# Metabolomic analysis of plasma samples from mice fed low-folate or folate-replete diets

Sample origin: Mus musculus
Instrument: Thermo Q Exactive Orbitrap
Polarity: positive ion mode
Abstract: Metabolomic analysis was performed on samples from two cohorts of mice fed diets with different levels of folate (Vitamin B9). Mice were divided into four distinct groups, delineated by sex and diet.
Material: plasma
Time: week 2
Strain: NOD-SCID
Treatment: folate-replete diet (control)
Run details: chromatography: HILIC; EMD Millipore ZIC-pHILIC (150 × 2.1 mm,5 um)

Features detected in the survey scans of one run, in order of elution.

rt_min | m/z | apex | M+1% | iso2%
4.78 | 83.060 | 5.3e5 | - | -
4.78 | 342.160 | 4.8e5 | - | -
4.78 | 168.138 | 2.3e5 | - | -
4.78 | 170.081 | 1.7e5 | - | -
4.78 | 280.162 | 1.2e5 | - | -
4.78 | 140.143 | 1.0e5 | - | -
4.78 | 211.169 | 8.6e4 | - | -
4.79 | 176.071 | 1.7e5 | - | -
4.79 | 805.554 | 1.2e5 | - | -
4.79 | 195.088 | 1.0e5 | - | -
4.79 | 544.341 | 9.9e4 | - | -
4.79 | 127.050 | 9.5e4 | - | -
4.81 | 248.064 | 2.5e5 | - | -
4.81 | 84.508 | 2.2e5 | - | -
4.81 | 190.061 | 1.2e5 | - | -
4.81 | 324.092 | 1.0e5 | - | -
4.81 | 172.170 | 9.7e4 | - | -
4.81 | 167.101 | 8.4e4 | - | -
4.81 | 157.097 | 8.0e4 | - | -
4.83 | 116.071 | 9.8e5 | - | -
4.83 | 184.058 | 2.3e5 | - | -
4.83 | 84.619 | 1.2e5 | - | -
4.83 | 145.061 | 7.7e4 | - | -
4.85 | 116.034 | 2.8e5 | - | -
4.85 | 208.072 | 2.6e5 | - | -
4.85 | 90.055 | 2.0e5 | - | -
4.85 | 800.615 | 1.5e5 | - | -
4.85 | 89.617 | 1.3e5 | - | -
4.85 | 152.071 | 8.7e4 | - | -
4.87 | 170.096 | 4.9e5 | - | -
4.87 | 193.083 | 2.3e5 | - | -
4.87 | 451.157 | 2.1e5 | - | -
4.87 | 88.039 | 1.8e5 | - | -
4.87 | 245.095 | 1.6e5 | - | -
4.87 | 83.049 | 1.1e5 | - | -
4.87 | 405.200 | 9.9e4 | - | -
4.87 | 326.844 | 9.8e4 | - | -
4.87 | 87.063 | 8.7e4 | - | -
4.89 | 144.138 | 7.2e5 | - | -
4.89 | 131.049 | 7.1e5 | - | -
4.89 | 215.139 | 5.1e5 | - | -
4.89 | 237.087 | 2.0e5 | - | -
4.89 | 437.170 | 1.6e5 | - | -
4.89 | 171.063 | 1.5e5 | - | -
4.89 | 99.055 | 1.3e5 | - | -
4.89 | 140.082 | 1.2e5 | - | -
4.89 | 87.175 | 1.2e5 | - | -
4.89 | 452.322 | 7.7e4 | - | -
4.91 | 146.118 | 7.1e5 | - | -
4.91 | 86.060 | 4.2e5 | - | -
4.91 | 120.076 | 4.0e5 | - | -
4.91 | 298.114 | 3.6e5 | - | -
4.91 | 113.060 | 3.6e5 | - | -
4.91 | 166.107 | 2.8e5 | - | -
4.91 | 154.044 | 2.0e5 | - | -
4.91 | 835.745 | 1.5e5 | - | -
4.91 | 280.121 | 1.3e5 | - | -
4.91 | 130.065 | 1.1e5 | - | -
4.91 | 74.023 | 1.0e5 | - | -
4.91 | 90.177 | 8.9e4 | - | -
4.91 | 119.090 | 8.7e4 | - | -
4.91 | 746.569 | 8.5e4 | - | -
4.91 | 146.977 | 8.2e4 | - | -
4.91 | 204.196 | 7.5e4 | - | -
4.93 | 212.085 | 4.7e5 | - | -
4.93 | 338.144 | 3.7e5 | - | -
4.93 | 271.129 | 1.2e5 | - | -
4.93 | 213.160 | 1.0e5 | - | -
4.93 | 836.544 | 9.0e4 | - | -
4.95 | 181.053 | 6.6e5 | - | -
4.95 | 149.081 | 5.7e5 | - | -
4.95 | 166.079 | 5.6e5 | - | -
4.95 | 241.155 | 4.3e5 | - | -
4.95 | 212.107 | 4.2e5 | - | -
4.95 | 163.042 | 2.9e5 | - | -
4.95 | 129.099 | 2.5e5 | - | -
4.95 | 105.954 | 2.4e5 | - | -
4.95 | 152.082 | 9.4e4 | - | -
4.95 | 243.149 | 9.4e4 | - | -
4.95 | 92.732 | 9.2e4 | - | -
4.95 | 401.248 | 8.1e4 | - | -
4.95 | 161.096 | 7.9e4 | - | -
4.97 | 548.297 | 2.8e5 | - | -
4.97 | 98.077 | 1.4e5 | - | -
4.97 | 200.128 | 1.1e5 | - | -
4.97 | 166.123 | 1.1e5 | - | -
4.97 | 120.096 | 1.1e5 | - | -
4.97 | 166.110 | 1.0e5 | - | -
4.97 | 73.076 | 1.0e5 | - | -
4.97 | 151.097 | 9.9e4 | - | -
4.97 | 89.729 | 9.7e4 | - | -
4.97 | 115.095 | 8.8e4 | - | -
4.97 | 236.916 | 8.7e4 | - | -
4.97 | 87.287 | 8.4e4 | - | -
4.99 | 168.069 | 8.4e5 | - | -
4.99 | 152.047 | 6.1e5 | - | -
4.99 | 120.046 | 3.3e5 | - | -
4.99 | 107.049 | 2.9e5 | - | -
4.99 | 120.087 | 2.8e5 | - | -
4.99 | 220.077 | 2.3e5 | - | -
